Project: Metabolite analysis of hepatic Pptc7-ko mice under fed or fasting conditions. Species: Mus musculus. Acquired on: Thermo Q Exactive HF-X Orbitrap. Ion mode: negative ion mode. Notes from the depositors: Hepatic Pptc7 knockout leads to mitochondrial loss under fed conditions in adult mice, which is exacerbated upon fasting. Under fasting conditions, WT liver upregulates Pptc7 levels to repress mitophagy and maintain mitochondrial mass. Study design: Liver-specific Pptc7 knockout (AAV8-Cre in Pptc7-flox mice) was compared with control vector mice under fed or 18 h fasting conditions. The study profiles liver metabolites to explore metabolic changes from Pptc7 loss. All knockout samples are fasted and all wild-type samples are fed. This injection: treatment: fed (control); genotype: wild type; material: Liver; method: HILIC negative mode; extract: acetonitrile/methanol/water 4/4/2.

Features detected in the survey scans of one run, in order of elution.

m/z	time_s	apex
396.931	1374	1.3e6
376.891	1374	1.2e6
396.877	1374	8.9e5
305.023	1375	2.0e6
73.029	1375	1.7e6
85.003	1375	1.7e6
116.934	1375	1.6e6
91.029	1375	1.2e6
102.019	1375	7.7e5
155.125	1375	6.5e5
254.907	1376	2.2e6
68.013	1376	1.1e6
244.897	1377	2.2e6
474.854	1378	2.2e6
414.887	1378	2.0e6
336.910	1378	1.7e6
516.811	1378	1.5e6
456.844	1378	1.3e6
316.924	1378	1.2e6
315.873	1378	7.2e5
217.003	1378	6.9e5
330.902	1378	6.5e5
235.973	1378	6.4e5
91.029	1378	1.0e6
158.938	1378	7.4e5
116.025	1379	1.5e6
